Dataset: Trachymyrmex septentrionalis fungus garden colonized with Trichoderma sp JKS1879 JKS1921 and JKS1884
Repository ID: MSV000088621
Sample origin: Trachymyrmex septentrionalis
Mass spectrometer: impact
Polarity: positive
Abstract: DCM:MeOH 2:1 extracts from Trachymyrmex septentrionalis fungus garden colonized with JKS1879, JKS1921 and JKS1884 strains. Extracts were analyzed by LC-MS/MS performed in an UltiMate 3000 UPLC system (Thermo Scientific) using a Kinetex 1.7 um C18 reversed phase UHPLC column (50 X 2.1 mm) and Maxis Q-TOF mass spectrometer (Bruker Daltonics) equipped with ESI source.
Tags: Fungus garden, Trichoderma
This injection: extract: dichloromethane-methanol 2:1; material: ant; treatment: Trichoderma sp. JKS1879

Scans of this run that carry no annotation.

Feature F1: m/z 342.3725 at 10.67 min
191.0008|5  244.2619|6  254.2858|14  256.3112|13  272.2965|65  273.2991|6  282.3195|7  310.3444|16  340.3539|6  340.3910|100  342.3689|6

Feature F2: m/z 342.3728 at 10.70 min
121.1045|5  173.0766|5  226.2531|5  254.2839|14  256.2997|10  272.2948|31  273.2969|10  282.3173|9  310.3405|7  340.3911|100  342.3767|7

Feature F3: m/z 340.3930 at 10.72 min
148.0859|6  171.2022|4  254.2825|5  255.1213|5  272.2898|14  282.3112|4  283.3119|6  296.3289|3  310.3377|6  324.3257|6  338.2843|5  340.3911|100

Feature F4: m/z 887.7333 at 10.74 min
181.0487|17  240.0591|31  253.0669|30  377.2634|38  391.2832|16  436.2760|25  437.3675|15  449.2827|47  450.2881|23  461.3601|100  462.3580|42  533.3810|16  573.4841|43  574.4948|16  575.4273|15  645.4977|27  715.5861|32  716.5882|22  745.5861|19  869.7186|16  870.7224|15  887.7276|80

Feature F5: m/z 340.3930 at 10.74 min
109.1101|5  226.2543|5  254.2771|5  272.2957|5  298.2654|5  310.3423|13  338.3712|5  340.3914|100

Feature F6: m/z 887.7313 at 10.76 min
181.0497|29  240.0613|41  253.0714|32  319.2213|15  377.2612|45  391.2846|18  436.2799|37  437.3594|16  449.2857|55  450.2901|21  461.3571|100  462.3658|35  505.3523|15  573.4849|54  632.4925|21  645.5028|19  659.5206|16  715.5860|41  745.5938|20  869.7189|19  870.7252|17  887.7328|91

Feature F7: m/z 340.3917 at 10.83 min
155.1461|8  225.0454|5  280.1790|5  282.3169|6  287.2977|4  296.3246|4  338.3734|9  340.3925|100

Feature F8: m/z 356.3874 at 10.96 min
268.3003|1  282.3149|12  300.3248|100  301.3270|19  302.3344|3  310.3480|4  311.3526|1  354.4073|54  356.3865|2

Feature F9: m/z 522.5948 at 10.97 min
107.0899|1  123.1248|1  140.1488|1  201.2168|1  239.2356|1  254.2908|1  268.2984|4  270.3090|4  271.3172|2  272.2924|1  282.3101|1  284.3260|2  286.3112|1  296.3352|2  323.3313|1  328.3559|5  352.3582|1  354.3622|1  370.3631|1  506.5674|3  520.5865|3  522.5951|100

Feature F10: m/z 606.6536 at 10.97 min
95.0913|1  109.1048|2  118.1270|2  233.1156|2  267.2675|4  268.2633|3  269.2700|2  282.3227|2  284.2956|2  284.3298|3  296.3327|4  301.3265|2  323.3284|5  324.3394|3  352.3591|4  352.3916|4  353.4087|1  361.2214|1  590.6537|2  604.6250|2  604.6714|4  606.6553|100

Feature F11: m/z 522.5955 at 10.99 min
239.2370|2  240.2404|1  256.2932|1  267.2702|1  268.3032|5  270.3174|5  271.3197|1  272.2988|1  282.3163|1  284.3286|1  296.3356|5  328.3546|1  329.3604|1  338.3749|1  352.3921|1  354.3680|1  506.5776|2  507.5677|1  520.4608|1  520.5480|3  520.5762|4  522.5948|100

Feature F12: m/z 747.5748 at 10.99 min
141.0503|2  156.9907|2  163.1073|2  165.0899|2  167.1456|2  169.0512|2  178.1166|2  297.0634|2  304.2818|3  409.1783|2  437.3246|2  467.3760|2  493.3786|2  522.3030|3  523.3249|6  633.4338|8  635.4468|13  636.4657|6  637.4639|3  745.4207|3  745.5609|20  747.5714|100

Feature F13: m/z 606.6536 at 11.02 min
95.0874|2  249.1092|2  267.2668|6  268.2787|3  284.3330|5  285.3366|2  296.3346|11  297.3306|4  300.3294|4  323.3303|6  324.3334|4  328.3550|3  338.3657|2  340.3902|2  352.3930|4  353.3968|3  354.3719|2  590.6541|4  603.4318|2  604.6246|6  604.6681|5  606.6566|100

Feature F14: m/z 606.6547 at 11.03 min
267.2670|6  268.2748|3  284.3258|2  285.3300|2  296.3029|2  296.3317|6  297.3324|2  300.3199|3  312.3626|2  323.3334|7  324.3459|3  326.3703|2  340.3962|2  352.3482|3  352.3908|3  353.3494|2  354.3792|3  356.3773|3  590.6545|3  604.6348|6  604.6661|4  606.6526|100

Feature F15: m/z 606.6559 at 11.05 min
111.1244|2  188.1113|1  267.2683|5  268.2687|3  284.3022|1  284.3312|4  296.3319|7  297.3333|2  298.3091|2  323.3237|7  324.3323|2  326.3734|1  328.3556|2  340.3902|2  352.3954|9  353.3939|2  356.3939|2  370.3663|3  562.6248|1  590.6635|2  604.6677|4  606.6567|100

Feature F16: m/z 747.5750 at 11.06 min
145.1027|2  151.0772|2  181.0892|3  205.1219|2  226.1143|2  282.1594|2  284.2593|2  411.2014|2  521.3040|6  523.3219|3  524.3359|2  633.4354|16  634.4097|2  634.4402|2  635.4500|20  636.4573|10  637.4625|2  745.5601|34  747.5747|100

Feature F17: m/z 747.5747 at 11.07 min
113.0984|2  119.0904|2  169.0524|2  182.0940|2  241.0738|2  293.1417|2  468.4138|2  505.3239|2  521.3143|4  522.3036|2  523.3221|7  524.3311|2  571.5347|2  633.4378|22  634.4201|3  635.4509|19  636.4662|9  637.4471|3  638.9521|2  745.4222|3  745.5599|46  747.5714|100

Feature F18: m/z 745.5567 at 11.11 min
95.0958|4  153.0967|6  209.0364|5  241.0669|5  250.2527|4  354.4168|4  409.1802|10  415.3054|4  521.3079|17  522.3231|11  523.3334|11  551.3210|4  560.8007|6  633.4391|47  634.4427|16  635.4373|8  743.5457|5  745.5565|100

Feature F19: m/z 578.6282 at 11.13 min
239.2365|24  254.2539|14  267.2679|44  268.2925|62  269.3001|19  270.3171|26  272.2890|20  295.2926|23  296.2936|16  296.3246|44  300.3168|100  301.3267|21  313.3544|17  323.2956|15  326.3819|28  328.3565|18  338.3750|18  339.3782|16  340.3898|21  352.3832|27  562.6198|26  576.6390|40

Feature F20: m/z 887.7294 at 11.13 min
207.1002|14  247.1318|10  319.2209|9  335.2274|14  337.1590|11  405.3007|8  447.3416|8  461.3593|24  462.3661|15  573.4844|13  645.5111|16  687.5527|10  715.5836|13  756.6215|10  757.5402|14  757.5932|100  758.5986|47  759.6041|14  797.6322|30  798.6182|8  869.7015|11  887.7354|41

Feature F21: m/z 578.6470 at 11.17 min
169.2000|3  267.2689|7  268.3046|6  270.3154|8  282.3176|8  284.3378|6  285.3050|3  295.2997|7  296.3235|9  297.3382|3  300.3239|13  310.3489|3  312.3608|5  323.3316|3  324.3571|5  326.3602|5  340.3561|5  356.3912|3  562.6266|4  576.6352|21  576.6846|3  578.6509|100

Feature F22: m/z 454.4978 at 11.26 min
112.0779|5  124.0884|4  155.0168|4  175.0629|5  189.0037|4  200.2431|13  216.2133|4  227.0045|5  235.0794|4  255.2896|4  282.2754|6  282.3164|20  283.3136|10  284.3303|16  300.3290|18  301.3320|5  338.3839|8  339.3808|4  366.3974|4  452.5151|100

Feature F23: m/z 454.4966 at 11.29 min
144.1752|5  151.1526|4  282.3172|20  283.3113|6  284.3333|19  285.3247|7  300.2852|5  300.3239|51  301.3263|6  310.3601|6  324.3624|4  338.3782|10  350.3763|7  353.4071|5  366.4067|7  452.4322|6  452.5141|100

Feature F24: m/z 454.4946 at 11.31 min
112.1165|5  123.1201|6  202.0464|5  216.2355|7  217.2410|5  274.1790|4  280.3019|4  282.3121|17  284.3372|22  285.2869|4  285.3221|6  285.3557|6  296.3320|5  300.3279|21  301.3263|10  338.3820|5  339.3770|6  452.5168|100

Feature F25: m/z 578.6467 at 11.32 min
136.1244|25  198.2249|26  252.2030|30  269.2973|26  270.3185|48  272.3216|47  282.3123|36  284.3280|59  295.2919|49  296.3296|32  298.3091|26  300.2854|31  300.3273|73  323.3300|28  324.3646|39  326.3770|70  338.3824|35  352.3845|49  532.4623|28  562.6524|55  575.4144|27  576.6335|100

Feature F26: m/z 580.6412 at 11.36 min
177.1074|5  270.3175|11  272.2977|5  281.2942|6  282.2778|5  284.3328|6  296.3323|5  297.3326|7  298.3341|5  300.3263|21  301.3253|11  324.3717|11  340.3624|6  537.3065|7  537.5793|6  562.5994|10  562.6295|9  578.5118|6  578.6226|100  578.6684|61  578.7237|6  580.6489|59

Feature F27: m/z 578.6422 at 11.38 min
127.1507|12  128.1420|14  178.1693|13  179.1443|11  214.2150|15  216.1745|13  267.2736|13  268.2649|18  270.3070|24  282.3167|16  283.3242|13  296.3286|39  298.3077|20  300.2738|18  300.3247|100  323.1652|11  324.3039|11  324.3548|29  339.3567|13  352.3910|34  364.3368|11  576.6463|88

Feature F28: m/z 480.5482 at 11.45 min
140.1468|1  256.3018|5  283.0591|1  284.3427|1  285.3012|1  300.3245|2  310.3363|1  324.3233|1  338.3734|3  340.3485|1  356.3367|1  356.3889|22  357.3668|3  357.3863|3  382.4512|1  422.4474|1  478.5361|2  480.5482|100

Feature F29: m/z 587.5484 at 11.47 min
124.1196|3  167.1013|3  250.1878|3  304.2305|3  584.5859|3  584.6285|4  586.0305|3  587.5460|100

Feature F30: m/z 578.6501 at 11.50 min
123.1185|5  178.1595|5  268.2742|7  268.3083|8  270.2852|8  270.3147|5  272.2940|5  280.2646|7  282.3136|10  284.3266|7  296.3326|12  300.3242|30  323.3300|6  326.3457|9  326.3772|19  340.3873|11  411.9778|6  575.6182|6  576.5472|9  576.6046|5  576.6450|27  578.6500|100

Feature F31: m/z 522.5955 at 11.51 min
119.0689|1  239.2276|2  243.0926|1  254.2811|1  267.2686|1  268.3012|7  269.3085|1  270.3144|5  271.3205|3  272.2920|1  282.3102|2  284.3347|3  286.3157|1  296.3275|5  352.3512|1  356.3797|1  368.3878|1  506.5645|3  507.5612|1  519.5488|1  520.5958|2  522.5942|100

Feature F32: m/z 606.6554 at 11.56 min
267.2651|7  282.3132|5  284.3313|3  286.2780|2  291.1346|2  296.3314|7  300.3199|3  310.3058|2  323.3300|8  328.3531|1  340.3979|2  352.3495|3  352.4026|6  354.3762|2  355.3930|2  366.3702|2  415.9447|2  567.4360|2  588.6351|2  590.6457|3  604.6477|4  606.6530|100

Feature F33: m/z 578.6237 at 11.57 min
97.1053|64  141.1333|38  189.0262|56  208.2161|36  216.2349|39  239.2204|36  239.2466|55  267.2693|64  269.2998|40  270.3105|100  282.3141|37  284.2871|34  284.3266|37  300.3273|72  301.3405|53  324.3666|46  326.3602|37  352.3950|65  397.2525|41  562.6027|74  575.4334|37  576.6432|64

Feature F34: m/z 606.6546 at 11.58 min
95.0936|2  97.1023|2  115.9694|2  267.2653|5  275.2593|2  282.3127|4  284.3278|2  296.3300|10  300.3224|2  323.3350|4  324.3426|2  326.3780|3  327.3274|2  328.3621|2  352.3954|6  353.3994|2  567.4581|2  590.6641|5  591.6660|3  604.4131|2  604.6416|5  606.6555|100

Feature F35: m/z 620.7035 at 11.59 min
204.9751|3  268.9794|3  269.9424|5  287.9458|3  291.9427|4  301.3313|3  311.2872|2  312.3589|3  329.9630|4  331.9540|4  349.9199|3  393.9724|8  415.9611|5  455.9856|7  475.9960|6  477.9912|7  540.0034|21  558.0261|9  604.6516|5  605.6345|3  618.6819|6  620.7039|100

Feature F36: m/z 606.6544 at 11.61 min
95.0933|2  113.0997|2  163.0712|2  267.2682|8  270.3147|3  282.3183|2  284.3329|5  295.1177|2  296.3370|6  300.3284|2  323.3294|12  324.3235|2  326.3714|2  338.3947|2  340.3807|2  352.3961|4  354.3806|5  370.3642|2  590.6402|3  603.4661|2  604.6331|3  606.6559|100

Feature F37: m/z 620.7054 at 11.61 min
268.9829|3  271.2356|2  284.3324|3  289.9396|2  300.2855|4  311.0008|2  326.3318|2  331.9402|2  333.9504|2  393.9671|4  395.9703|4  412.4140|2  415.9756|3  455.9848|3  458.0201|2  475.9904|4  477.9864|5  540.0030|18  604.6414|5  605.6468|2  618.6899|6  620.7095|100

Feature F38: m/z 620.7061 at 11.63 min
248.9843|3  267.9459|2  282.2779|2  296.3259|2  304.2814|2  310.9387|2  331.9430|4  340.3986|3  351.9584|3  373.9735|3  393.9810|6  415.9622|3  455.9837|6  475.9918|7  477.9843|5  478.9740|2  540.0027|19  558.0156|10  602.6063|3  604.6366|3  618.6794|3  620.7086|100

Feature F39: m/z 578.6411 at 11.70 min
227.1372|23  239.2447|50  254.2805|24  256.2949|32  268.3033|26  270.3090|63  284.2868|24  284.3305|89  295.3036|31  296.3244|93  297.3405|24  298.3102|31  300.3238|100  310.3390|25  323.3330|35  324.3600|65  326.3394|24  326.3762|60  352.3983|45  384.4089|21  575.5922|27  576.6367|76

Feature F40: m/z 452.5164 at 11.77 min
144.1417|5  165.1696|3  172.2060|3  219.1010|3  233.1740|4  254.2907|4  282.3137|4  284.3326|7  285.3264|5  295.0945|3  300.3278|10  301.3192|4  310.3493|5  338.3826|6  340.4044|6  341.3585|4  450.5027|7  452.5161|100

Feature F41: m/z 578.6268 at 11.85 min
239.2382|4  267.2728|7  268.2720|4  268.2954|5  270.3122|5  271.3240|11  272.2915|4  282.3091|4  284.3264|6  295.2973|4  296.3334|11  297.3313|5  300.3262|24  323.3357|5  324.3564|10  326.3718|8  338.3864|4  352.3941|5  562.5886|4  562.6201|5  576.6547|9  578.6252|100

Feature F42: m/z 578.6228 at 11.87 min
239.2372|5  256.2993|4  268.2744|3  268.3000|4  270.3064|7  282.2856|3  282.3110|5  284.3303|7  295.2990|5  296.3012|4  296.3322|8  298.3242|3  300.3221|14  312.3636|4  324.3126|3  324.3587|7  326.3781|5  328.3614|3  352.3920|6  562.6244|4  576.6459|14  578.6245|100

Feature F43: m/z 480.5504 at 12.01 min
209.0181|1  256.3091|2  257.3002|1  270.3241|1  282.3095|3  284.3263|1  296.3278|1  310.3434|4  311.3496|1  328.3582|26  329.3600|3  335.2967|1  338.3918|1  352.3871|2  356.3873|10  357.3896|2  393.3834|1  462.5343|1  478.3825|1  478.4099|1  478.5408|1  480.5476|100

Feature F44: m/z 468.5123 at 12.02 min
100.1164|8  149.1329|7  184.1763|8  282.3187|13  284.3302|7  300.3348|36  310.3522|10  311.2928|7  311.3510|7  326.3307|7  338.3413|6  338.3807|9  339.3788|9  340.3963|21  341.3985|8  356.3876|18  366.4171|6  396.4246|9  466.2296|9  466.4334|8  466.5290|100  468.5175|15

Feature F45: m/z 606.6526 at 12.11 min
172.1735|1  197.1897|1  267.2667|7  268.2722|2  282.3112|2  284.3294|5  296.3298|8  298.3066|2  300.3208|1  323.3326|4  324.3210|1  328.3596|1  338.3767|2  340.3959|3  352.3612|2  352.3962|4  353.3864|1  356.3849|3  590.6572|3  604.6337|3  604.6721|4  606.6526|100

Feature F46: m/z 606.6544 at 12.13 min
195.1392|1  236.2309|1  266.2560|1  267.2666|7  268.2630|1  284.3293|1  296.3313|8  297.3297|1  298.3421|2  300.3153|2  319.2422|1  323.3331|8  324.3343|2  340.4077|1  352.3550|1  352.3923|9  354.3717|1  588.6374|1  590.6480|4  591.6494|1  604.6410|4  606.6528|100

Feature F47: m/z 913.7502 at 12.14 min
207.0922|6  319.2217|7  337.2312|10  501.3621|9  502.3514|6  527.3696|8  528.3686|5  575.4179|6  577.5121|7  579.5255|6  599.4979|6  601.5044|6  701.5640|5  782.6077|7  783.6132|100  784.6194|69  785.6123|15  825.6658|16  826.6574|13  895.7346|16  896.7541|8  913.7520|37

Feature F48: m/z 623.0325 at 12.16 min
247.9325|4  274.9303|4  289.9470|10  290.9262|4  331.9551|12  351.9582|9  373.9629|5  393.9715|15  395.9616|8  413.9753|12  415.9717|12  455.9850|20  457.9827|10  475.9886|16  477.9912|37  478.9947|5  540.0052|100  541.0055|8  558.0156|35  559.0203|6  620.7048|48  623.0311|94

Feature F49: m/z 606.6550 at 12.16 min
97.0896|1  136.0810|1  149.1433|1  267.2684|5  268.2706|1  284.3320|2  295.3058|2  296.3297|4  297.3328|1  298.3433|1  312.3692|1  323.3308|5  324.3600|1  328.3625|2  340.3593|1  340.3936|2  352.3908|4  356.4008|2  590.6202|2  590.6561|2  604.6471|3  606.6550|100

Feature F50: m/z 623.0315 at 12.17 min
269.9377|7  287.9466|7  289.9410|9  329.9643|4  331.9521|18  351.9585|9  353.9559|6  373.9669|6  393.9685|23  395.9631|5  413.9773|13  415.9721|16  455.9861|19  457.9840|8  475.9944|20  477.9893|42  478.9857|5  540.0058|100  541.0062|8  558.0173|30  620.7027|37  623.0328|88

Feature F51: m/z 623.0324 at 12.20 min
269.9349|6  274.9373|4  287.9481|8  289.9431|7  331.9509|14  351.9586|10  352.9436|5  353.9542|7  373.9626|4  393.9695|26  413.9733|13  415.9727|14  455.9872|13  457.9825|11  475.9910|30  477.9875|37  540.0050|100  541.0066|11  558.0157|31  559.0153|6  620.7065|16  623.0320|81

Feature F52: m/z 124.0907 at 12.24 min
105.0792|3  106.0738|3  107.0665|11  108.0657|2  121.0901|8  124.0909|100

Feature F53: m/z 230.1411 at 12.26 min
107.0659|11  108.0686|3  124.0912|32  125.0748|1  131.0649|3  147.0723|1  148.0910|34  149.0865|21  150.0876|3  157.0627|1  161.1059|1  171.0675|1  172.0904|9  185.1273|1  188.1039|1  189.1142|13  190.1079|3  212.2346|1  213.1117|2  215.1293|1  228.1193|2  230.1410|100

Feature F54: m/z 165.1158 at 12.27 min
107.0662|47  121.0962|5  123.0781|13  124.0896|100  125.0894|14  136.0909|6  148.0943|11  149.0737|14  150.1088|5  151.1291|8  163.0980|27

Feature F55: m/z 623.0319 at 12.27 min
125.9957|5  204.9754|5  289.9429|6  291.9437|5  329.9581|5  331.9512|14  351.9600|7  353.9538|7  354.9401|5  393.9669|19  413.9734|16  415.9705|12  455.9851|24  457.9829|7  475.9924|21  477.9876|45  478.9862|7  540.0043|82  541.0065|12  558.0146|33  620.7090|5  623.0302|100

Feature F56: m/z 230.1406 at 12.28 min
97.0864|1  107.0664|25  121.0882|1  124.0902|44  125.0954|2  131.0637|2  134.0768|2  140.0628|1  147.0806|1  148.0899|41  149.0855|25  150.0822|2  160.0829|1  172.0887|10  174.0934|3  186.1058|1  189.1151|20  190.0903|1  190.1183|2  213.1072|2  228.0881|1  230.1404|100

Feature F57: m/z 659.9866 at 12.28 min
107.0958|6  123.1225|5  177.1094|6  184.0780|6  198.0254|6  200.9540|6  206.1932|100  207.1968|14  208.2046|61  209.1922|5  336.3299|18  336.9250|6  337.3206|7  350.9151|5  495.2575|7  500.4764|10  501.4857|6  502.4963|45  503.5042|9  520.5103|25  522.5151|7  647.1965|5

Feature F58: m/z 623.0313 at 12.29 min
125.9979|4  204.9745|5  287.9428|4  289.9426|5  311.9475|5  331.9510|12  349.9661|5  351.9579|9  353.9557|4  393.9692|25  413.9736|12  415.9688|14  455.9853|20  457.9819|8  475.9934|20  477.9895|40  495.9995|4  540.0035|100  541.0071|14  558.0147|30  620.7147|5  623.0301|95

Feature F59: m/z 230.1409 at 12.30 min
107.0659|18  108.0417|1  123.8893|1  124.0908|48  125.0944|5  129.9730|1  131.0608|1  147.0966|1  148.0903|23  149.0858|15  150.0888|1  155.0635|1  162.0787|1  162.1037|1  172.0892|7  173.0908|1  189.1157|10  190.1161|3  202.1304|1  211.0802|1  213.1158|4  230.1404|100

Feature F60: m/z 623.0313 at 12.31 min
125.9948|4  287.9449|4  289.9427|8  329.9615|4  331.9521|13  351.9627|6  352.9408|5  353.9550|5  373.9666|4  393.9679|17  395.9644|5  413.9722|15  415.9699|14  455.9871|15  457.9796|7  475.9939|19  477.9879|39  540.0051|100  541.0086|10  558.0152|36  559.0187|6  623.0323|86

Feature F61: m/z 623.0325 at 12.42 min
269.9345|5  287.9472|4  289.9426|8  290.9286|4  291.9384|4  329.9561|4  331.9524|13  351.9594|9  353.9543|6  393.9696|26  411.9821|4  413.9762|15  415.9732|14  455.9862|21  457.9836|6  475.9928|25  477.9883|44  478.9868|5  540.0068|99  541.0092|12  558.0175|37  623.0327|100

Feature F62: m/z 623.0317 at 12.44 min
287.9483|4  289.9435|6  290.9283|4  291.9401|4  331.9544|10  351.9611|7  353.9571|4  391.9754|4  393.9703|23  395.9666|4  413.9764|14  415.9715|12  455.9880|21  457.9851|6  475.9941|19  477.9896|38  540.0069|100  541.0096|11  558.0179|32  623.0327|98

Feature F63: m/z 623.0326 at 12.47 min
287.9494|4  289.9445|6  290.9277|4  329.9575|4  331.9532|11  333.9476|4  351.9590|9  353.9554|5  393.9705|20  395.9650|4  413.9761|13  415.9707|14  455.9869|16  457.9834|7  475.9938|23  477.9893|38  478.9916|5  540.0052|98  541.0070|13  558.0165|30  559.0208|4  623.0312|100
